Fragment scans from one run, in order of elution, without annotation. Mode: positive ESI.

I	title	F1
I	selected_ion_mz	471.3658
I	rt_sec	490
ProductMz | norm. int.
115.0718 | 13
121.1021 | 13
122.0686 | 11
135.0068 | 12
137.0933 | 11
161.1278 | 10
162.1007 | 14
166.0445 | 14
193.1566 | 12
219.0808 | 12
221.0543 | 10
255.2852 | 12
310.7521 | 13
318.2534 | 12
342.2898 | 13
362.1792 | 13
363.1747 | 11
385.3724 | 15
389.3310 | 10
435.1280 | 10
435.3021 | 10
471.3687 | 100
END

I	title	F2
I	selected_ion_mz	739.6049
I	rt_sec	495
ProductMz | norm. int.
100.0783 | 5
173.1393 | 5
184.0736 | 54
185.0764 | 16
186.0811 | 5
197.1858 | 5
211.1347 | 5
319.2753 | 5
323.1155 | 4
328.1984 | 5
350.2903 | 7
353.0599 | 6
381.2959 | 100
382.2979 | 24
383.3048 | 6
400.4264 | 6
419.2822 | 5
423.3418 | 5
600.5271 | 10
603.5330 | 8
643.5452 | 5
657.5276 | 4
END

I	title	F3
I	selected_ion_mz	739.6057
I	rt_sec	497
ProductMz | norm. int.
121.1588 | 6
124.9967 | 6
125.1313 | 6
133.0851 | 7
164.0091 | 12
184.0722 | 55
185.0746 | 15
327.2301 | 6
343.2351 | 7
357.0448 | 6
365.3116 | 6
381.1924 | 8
381.2971 | 100
382.3000 | 25
383.2978 | 9
385.2343 | 10
385.3251 | 6
386.2386 | 9
458.2652 | 6
600.5289 | 17
601.5200 | 7
603.5320 | 16
END

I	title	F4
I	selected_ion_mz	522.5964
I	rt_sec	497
ProductMz | norm. int.
111.0895 | 8
111.1147 | 7
127.1450 | 8
139.0904 | 9
140.0662 | 6
149.0960 | 8
155.0135 | 7
168.0508 | 6
184.0720 | 12
237.1539 | 11
250.7540 | 7
264.2743 | 6
270.3123 | 14
271.3067 | 7
352.3466 | 8
381.2429 | 8
389.2643 | 7
458.8824 | 7
465.2317 | 6
465.4975 | 7
470.4166 | 7
522.5939 | 100
END

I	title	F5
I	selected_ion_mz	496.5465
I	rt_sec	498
ProductMz | norm. int.
116.0697 | 9
128.0725 | 9
140.0649 | 8
141.0597 | 9
165.1799 | 11
184.0714 | 11
199.1951 | 10
215.1773 | 9
227.0764 | 10
233.2219 | 9
254.2827 | 15
268.3097 | 19
279.1054 | 10
286.3195 | 12
305.2022 | 10
310.1497 | 10
334.3015 | 11
351.1839 | 10
409.3658 | 10
478.5353 | 11
479.5317 | 11
496.5424 | 100
END

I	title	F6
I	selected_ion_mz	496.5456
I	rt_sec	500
ProductMz | norm. int.
98.9878 | 14
123.0834 | 15
123.1141 | 12
136.1271 | 10
149.0211 | 12
163.1477 | 11
184.0738 | 18
241.2709 | 11
245.2642 | 12
249.1863 | 12
254.2818 | 25
258.2809 | 11
268.2972 | 11
287.3177 | 11
301.9987 | 16
308.2032 | 13
365.8163 | 10
386.2316 | 15
416.3898 | 12
478.5355 | 11
479.5352 | 15
496.5477 | 100
END

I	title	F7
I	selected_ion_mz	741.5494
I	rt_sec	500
ProductMz | norm. int.
111.1191 | 7
177.1115 | 18
184.0749 | 100
252.7415 | 7
319.2628 | 7
340.2227 | 8
355.1550 | 7
362.2740 | 8
381.2976 | 66
381.3406 | 8
382.2978 | 21
383.3084 | 8
385.2349 | 14
386.2393 | 11
413.2441 | 8
558.4765 | 8
600.5361 | 18
603.5350 | 70
603.6586 | 12
604.5308 | 23
682.4730 | 11
741.5402 | 13
END

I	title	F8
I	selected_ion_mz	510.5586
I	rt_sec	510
ProductMz | norm. int.
119.0849 | 14
132.1055 | 16
135.1177 | 13
184.0696 | 13
187.0941 | 12
191.1067 | 12
193.1538 | 12
196.1795 | 12
242.2844 | 14
251.2109 | 13
254.2915 | 19
258.2752 | 24
281.3114 | 12
306.2517 | 15
306.3178 | 12
321.1855 | 22
359.3474 | 12
402.3060 | 15
482.3781 | 13
493.5553 | 19
508.5496 | 35
510.5636 | 100
END

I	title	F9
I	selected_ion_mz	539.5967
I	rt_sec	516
ProductMz | norm. int.
109.1041 | 33
125.1359 | 36
155.0117 | 45
197.1692 | 42
215.0927 | 35
235.1260 | 30
252.2820 | 36
256.2649 | 94
257.2868 | 34
260.1631 | 53
261.1752 | 41
263.2061 | 41
282.3126 | 77
286.3136 | 91
398.3745 | 49
425.3992 | 50
472.4932 | 38
520.5778 | 49
521.5840 | 47
536.5945 | 32
537.3356 | 32
539.5974 | 100
END

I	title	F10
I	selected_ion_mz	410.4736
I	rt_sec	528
ProductMz | norm. int.
95.0850 | 8
105.0686 | 12
116.0140 | 7
139.0765 | 6
147.0933 | 6
156.1682 | 9
158.1893 | 7
161.0370 | 6
163.0105 | 7
175.1487 | 7
183.1779 | 9
184.0696 | 7
186.2169 | 7
200.1051 | 6
209.1954 | 7
214.2604 | 8
255.7618 | 7
267.0999 | 6
267.1292 | 8
278.2792 | 6
299.2449 | 6
410.4737 | 100
END

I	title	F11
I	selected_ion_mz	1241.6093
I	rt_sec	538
ProductMz | norm. int.
204.0865 | 7
408.3568 | 8
574.6525 | 10
617.3888 | 7
617.4984 | 8
618.3671 | 11
618.4956 | 7
619.4944 | 22
620.2518 | 8
621.3064 | 100
621.3964 | 17
621.5093 | 10
622.0207 | 7
622.3171 | 60
623.3184 | 7
644.2813 | 7
760.6020 | 8
762.5952 | 7
780.5289 | 8
809.6611 | 8
810.5890 | 8
874.6294 | 10
END

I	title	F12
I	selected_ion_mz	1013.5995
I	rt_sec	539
ProductMz | norm. int.
389.3785 | 4
391.2858 | 4
393.2979 | 100
394.3013 | 34
395.2995 | 7
622.3106 | 6
643.2921 | 34
644.2912 | 17
645.3065 | 4
END

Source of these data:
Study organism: Pseudomonas aeruginosa group
Acquired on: maXis
This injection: setting: pH 85; health: cystic fibrosis; material: sputum culture in artificial CF medium
Study: WinCF pH Experiments
